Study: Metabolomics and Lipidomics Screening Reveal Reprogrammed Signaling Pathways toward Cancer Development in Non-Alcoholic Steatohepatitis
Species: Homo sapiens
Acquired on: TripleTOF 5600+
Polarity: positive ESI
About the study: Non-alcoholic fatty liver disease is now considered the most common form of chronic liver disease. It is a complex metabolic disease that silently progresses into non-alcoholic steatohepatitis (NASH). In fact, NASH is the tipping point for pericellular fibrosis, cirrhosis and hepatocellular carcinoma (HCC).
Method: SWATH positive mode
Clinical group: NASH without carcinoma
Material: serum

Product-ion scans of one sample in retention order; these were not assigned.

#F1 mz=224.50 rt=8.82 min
69.071|18,93.070|32,120.080|84,131.048|28,146.075|18,149.024|100,159.068|30,165.054|30,177.056|21,203.054|19,205.160|48,206.048|20,206.166|19,209.106|19

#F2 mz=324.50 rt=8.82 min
89.061|86,120.082|29,133.087|100,155.099|16,177.113|46,199.126|19,221.142|25,232.993|15,264.938|16,301.142|17,303.123|17,313.160|14,318.198|71,318.703|19

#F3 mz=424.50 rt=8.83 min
89.061|44,133.087|56,185.118|100,206.048|89,211.006|40,223.075|69,226.980|34,232.986|77,399.263|45,401.199|36,413.246|39,414.272|44,415.264|42,421.241|82

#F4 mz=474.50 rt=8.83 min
89.061|32,133.087|56,177.113|27,221.086|26,248.961|85,264.934|100,266.929|25,341.019|66,369.124|26,429.091|49,445.116|57,453.215|34,457.265|27,459.278|33

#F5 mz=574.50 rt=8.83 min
89.062|15,133.088|16,264.936|19,543.299|16,547.334|44,560.332|20,564.360|100,565.226|16,565.364|24,567.032|16,567.361|16,569.318|31,570.349|18,572.365|21

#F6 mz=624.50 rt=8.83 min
133.088|25,177.113|19,355.074|21,587.334|16,591.361|42,592.364|13,604.374|25,608.390|100,609.388|34,610.186|35,611.187|19,612.183|14,613.343|42,619.492|24

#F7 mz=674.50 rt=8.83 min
89.061|12,133.088|35,177.114|24,221.141|8,635.390|42,636.393|16,652.412|100,653.417|48,654.419|16,655.286|9,657.370|48,658.377|14,669.316|22,670.318|9

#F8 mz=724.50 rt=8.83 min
264.936|2,701.398|24,702.406|9,703.408|3,713.341|11,714.345|4,715.117|2,715.342|2,716.381|1,717.369|100,718.377|36,719.382|25,720.388|7,721.392|2

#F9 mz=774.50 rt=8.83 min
133.085|6,752.471|6,757.365|100,758.368|40,759.367|21,760.368|6,763.436|49,764.443|20,765.458|10,766.468|6,769.726|7,769.976|11,770.230|8,770.477|8

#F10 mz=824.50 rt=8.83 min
794.491|3,798.499|3,801.390|100,802.398|40,803.393|21,804.161|4,804.397|6,807.484|4,808.495|5,818.918|4,819.171|6,819.420|8,819.671|4,821.508|5

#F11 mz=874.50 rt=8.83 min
264.935|70,819.174|64,819.419|59,850.041|58,850.532|79,851.024|76,853.517|88,858.549|56,863.221|59,863.538|78,868.450|100,868.786|55,872.538|63,872.886|65

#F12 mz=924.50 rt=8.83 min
264.936|65,717.366|49,904.477|56,905.542|75,908.800|97,909.142|100,909.477|87,909.565|45,909.814|53,914.901|59,915.235|93,915.564|68,919.571|61,920.567|49

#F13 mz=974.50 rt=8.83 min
264.935|4,789.282|5,806.301|7,909.473|4,947.270|4,951.487|6,952.263|5,952.597|4,952.921|3,954.362|4,964.453|7,965.465|7,971.381|100,972.387|53

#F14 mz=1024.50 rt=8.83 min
264.936|26,989.272|30,989.757|41,989.988|28,1009.343|100,1010.331|47,1011.334|25,1014.510|21,1015.006|38,1015.388|48,1016.408|49,1018.604|41,1019.616|29,1020.596|21

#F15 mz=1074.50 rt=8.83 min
1051.481|27,1052.767|41,1053.021|82,1053.268|100,1053.523|88,1053.772|53,1054.023|46,1054.271|24,1063.024|51,1063.284|70,1063.522|73,1063.781|76,1064.023|61,1064.282|35

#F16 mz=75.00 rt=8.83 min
51.024|4,53.003|12,53.039|6,57.060|6,58.064|10,59.052|100,60.048|11,60.080|12,61.034|28,69.044|19,70.065|9,72.049|4,72.082|5,73.064|5

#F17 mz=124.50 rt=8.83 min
55.054|13,58.065|63,59.048|35,59.072|17,65.037|28,70.064|21,72.081|11,73.064|20,77.038|11,84.043|12,91.053|17,114.068|14,118.085|100,121.030|16

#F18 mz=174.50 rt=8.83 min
59.050|44,65.038|40,77.039|45,81.070|51,84.960|42,93.065|59,105.071|40,117.065|40,121.028|44,135.044|91,149.025|100,151.064|42,162.113|53,163.038|94

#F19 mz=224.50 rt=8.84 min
93.070|16,120.080|57,131.046|26,145.101|17,149.023|100,159.065|22,166.089|17,192.102|16,205.157|63,207.164|19,211.004|16,214.091|16,217.106|16,219.173|18

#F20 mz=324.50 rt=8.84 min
87.044|17,89.061|71,120.081|28,133.087|100,177.112|56,221.140|25,248.958|18,264.934|22,283.110|19,301.137|30,303.127|21,318.126|19,318.198|78,318.695|18

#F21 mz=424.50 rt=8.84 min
89.059|37,133.086|49,206.048|92,207.032|41,211.004|47,223.075|100,226.976|63,228.028|39,232.984|70,244.005|37,399.258|62,401.196|36,413.244|36,421.239|79

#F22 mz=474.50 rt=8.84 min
89.059|29,120.081|27,133.086|52,177.111|33,248.959|82,264.933|100,266.930|28,341.019|49,429.083|46,445.121|46,453.211|29,454.267|26,457.268|40,459.274|36

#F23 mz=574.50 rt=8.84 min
133.086|19,264.935|17,543.305|16,547.326|41,559.481|14,560.333|15,562.349|23,563.431|13,564.356|100,565.251|12,565.360|24,567.276|15,569.317|17,572.364|21

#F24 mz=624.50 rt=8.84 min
133.087|24,177.111|17,355.071|31,587.324|14,591.361|33,604.359|34,608.387|100,609.389|33,610.190|35,611.187|18,612.189|16,613.344|23,617.471|15,619.492|27

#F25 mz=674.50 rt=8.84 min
89.060|13,133.087|35,177.113|23,221.140|9,635.386|44,636.388|15,652.412|100,653.418|46,654.414|17,655.285|8,657.368|41,658.371|17,669.312|26,670.308|9

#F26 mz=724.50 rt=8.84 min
264.932|1,701.393|16,702.397|6,703.398|2,710.440|1,713.334|11,714.340|3,715.110|1,715.336|2,717.363|100,718.368|33,719.376|19,720.380|6,721.380|2

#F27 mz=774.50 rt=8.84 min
133.086|6,752.142|6,752.461|8,757.363|100,758.367|33,759.370|19,760.379|7,763.437|39,764.445|17,765.456|11,766.476|6,769.977|9,770.230|10,770.468|8

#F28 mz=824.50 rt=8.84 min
264.937|3,801.392|100,802.394|39,803.394|16,804.393|5,806.290|2,808.497|4,818.920|5,819.171|9,819.421|8,819.676|5,819.923|4,821.510|4,822.177|3

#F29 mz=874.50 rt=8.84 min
819.169|54,819.415|55,851.019|58,853.518|60,857.525|59,858.521|56,863.200|69,863.517|87,868.110|56,868.440|100,868.772|74,870.511|61,872.532|79,872.877|66

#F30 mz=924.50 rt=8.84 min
264.933|51,904.498|71,905.557|42,907.541|34,908.799|65,909.133|100,909.470|81,909.898|42,910.230|39,910.559|34,914.564|32,914.898|33,915.228|52,915.562|44

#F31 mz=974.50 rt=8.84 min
264.934|4,789.268|6,806.297|9,807.306|5,909.142|4,951.481|6,951.921|4,952.264|6,952.578|6,954.357|4,964.455|9,965.443|4,971.374|100,972.381|57

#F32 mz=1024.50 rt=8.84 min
264.934|27,989.262|23,989.495|42,989.756|28,989.983|24,1001.571|21,1009.323|100,1010.324|68,1011.341|31,1014.498|39,1015.003|46,1015.396|33,1016.399|48,1018.595|67

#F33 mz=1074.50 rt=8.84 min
1051.480|23,1052.765|46,1053.020|70,1053.272|98,1053.521|100,1053.767|58,1054.017|28,1063.019|40,1063.280|66,1063.527|94,1063.776|76,1064.024|61,1064.276|40,1070.462|28

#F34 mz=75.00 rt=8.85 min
51.025|4,53.002|10,53.041|5,54.009|2,56.050|2,59.051|100,60.044|19,60.080|9,61.038|23,63.994|2,65.036|5,69.044|22,70.065|2,72.080|5

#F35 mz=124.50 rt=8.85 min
58.066|77,59.050|42,59.074|18,65.039|21,70.066|21,72.082|16,73.065|32,77.039|15,84.082|14,91.054|11,108.086|11,114.067|13,118.088|100,121.030|12

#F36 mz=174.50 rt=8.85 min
84.079|34,105.068|33,115.056|35,117.059|39,123.118|33,130.089|34,133.067|36,134.096|33,135.045|94,149.024|100,156.077|36,157.089|47,162.115|77,163.041|42

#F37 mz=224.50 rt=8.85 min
91.054|33,120.082|73,131.045|44,149.023|100,159.065|53,165.056|36,177.054|31,192.103|45,205.160|56,206.047|40,211.002|31,217.108|42,219.172|29,220.184|64

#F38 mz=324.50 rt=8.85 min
73.028|19,89.059|89,120.081|29,133.086|100,177.113|55,199.127|16,221.140|16,248.958|22,264.935|31,283.108|19,301.124|13,309.187|19,318.200|50,318.704|23

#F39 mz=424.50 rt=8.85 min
89.059|38,133.086|71,206.048|86,207.034|49,211.003|66,223.075|87,226.977|50,232.987|88,295.104|39,399.262|51,401.201|47,414.265|47,415.258|42,421.241|100

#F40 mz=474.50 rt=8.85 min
89.061|35,120.082|29,133.088|57,177.113|29,248.963|85,264.937|100,341.020|46,429.096|38,443.291|41,445.120|39,453.217|42,454.263|32,457.266|38,459.275|49

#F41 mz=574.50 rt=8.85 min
133.088|25,177.107|21,264.934|18,547.330|39,560.331|24,561.350|20,562.350|26,564.359|100,565.263|24,565.368|25,567.029|17,567.362|17,569.318|28,570.347|19

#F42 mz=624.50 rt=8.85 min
133.087|21,264.935|15,355.073|24,591.362|36,604.361|47,608.387|100,609.386|35,610.181|42,610.379|15,611.185|25,613.340|53,614.350|16,617.470|19,619.489|27

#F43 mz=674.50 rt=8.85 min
120.083|23,133.088|38,177.114|25,253.122|22,635.390|44,636.392|14,652.416|100,653.417|47,654.416|14,657.374|42,658.371|15,663.273|25,663.774|20,669.312|22

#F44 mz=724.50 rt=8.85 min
264.935|1,701.395|25,702.400|9,703.407|3,710.437|1,713.339|11,714.344|4,714.442|2,715.341|2,717.367|100,718.373|38,719.377|24,720.384|7,721.390|2

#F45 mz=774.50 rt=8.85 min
133.087|5,752.467|9,757.367|100,758.368|39,759.367|22,760.368|6,763.434|41,764.437|18,765.455|8,766.475|6,769.727|6,769.974|10,770.229|9,770.477|8

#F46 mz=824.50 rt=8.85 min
264.936|3,801.394|100,802.396|42,803.397|20,804.397|6,808.487|4,816.492|3,818.921|5,819.174|7,819.423|8,819.672|5,819.921|6,821.511|5,822.498|3

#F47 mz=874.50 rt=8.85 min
264.932|40,819.420|39,850.818|35,853.272|36,853.514|47,858.513|34,862.527|36,863.529|42,864.522|34,868.112|36,868.443|100,868.775|34,872.536|47,872.868|36

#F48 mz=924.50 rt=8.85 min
264.935|87,717.375|51,904.482|75,905.562|52,906.064|45,906.532|51,908.800|88,909.140|99,909.474|65,910.209|66,914.894|49,915.226|100,915.555|82,919.559|52

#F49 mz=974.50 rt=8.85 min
264.934|4,602.202|3,789.269|5,806.292|9,951.463|6,951.932|4,952.262|5,952.578|5,952.917|4,957.566|4,964.443|10,965.457|5,971.372|100,972.381|54

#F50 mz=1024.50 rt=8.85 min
264.933|30,989.744|23,989.999|23,1009.330|100,1010.333|76,1011.323|36,1014.508|68,1015.000|70,1015.397|40,1015.512|39,1016.395|40,1018.604|58,1019.601|46,1020.613|24

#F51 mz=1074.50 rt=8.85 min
1052.771|29,1053.024|60,1053.276|75,1053.521|62,1053.766|42,1054.020|25,1063.023|41,1063.276|75,1063.528|100,1063.782|65,1064.034|53,1064.281|39,1064.534|18,1067.577|19

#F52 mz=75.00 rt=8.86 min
52.027|2,53.001|8,53.040|3,55.056|5,56.047|3,59.048|100,60.044|6,60.079|7,61.037|16,65.038|4,67.054|2,69.043|24,70.063|6,73.065|2

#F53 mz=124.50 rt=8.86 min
55.055|10,58.066|76,59.049|25,59.073|22,65.039|22,70.066|16,73.066|22,77.039|10,84.045|10,84.081|15,93.067|17,118.087|100,119.092|13,122.094|9

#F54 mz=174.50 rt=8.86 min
107.048|46,109.102|34,117.057|36,120.080|40,130.085|37,135.045|85,149.024|96,152.142|45,153.125|58,157.096|42,160.097|34,162.113|100,163.042|43,163.117|47

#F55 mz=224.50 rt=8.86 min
91.055|23,93.070|22,120.081|52,129.069|21,149.025|100,159.066|21,179.073|23,193.088|28,205.160|77,211.115|22,215.139|24,217.109|24,219.179|21,220.186|34

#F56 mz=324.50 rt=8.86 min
59.058|19,89.059|85,120.080|29,133.085|100,155.097|14,177.111|47,221.137|15,248.959|18,264.931|25,301.124|28,303.126|24,318.194|68,318.696|18,321.136|14

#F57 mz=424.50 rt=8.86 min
89.059|59,133.084|71,206.047|100,207.031|43,211.003|51,221.085|51,223.073|80,228.031|63,232.984|85,295.103|59,399.259|51,401.196|56,409.184|41,414.266|61

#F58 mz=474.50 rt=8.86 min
120.082|35,133.087|58,177.113|30,221.085|33,248.961|80,264.937|100,341.021|78,429.092|35,443.289|35,445.120|77,446.123|31,453.209|36,457.266|47,459.283|35

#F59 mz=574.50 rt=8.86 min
133.087|29,264.936|24,547.336|43,548.343|18,555.284|18,560.332|27,561.354|31,562.334|20,563.437|18,564.362|100,565.366|30,567.363|23,569.317|41,572.366|18

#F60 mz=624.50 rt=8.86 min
133.086|18,177.112|16,264.932|17,355.068|25,591.350|39,604.353|37,608.380|100,609.377|57,610.177|38,611.178|25,612.166|20,613.338|49,617.468|18,619.485|36
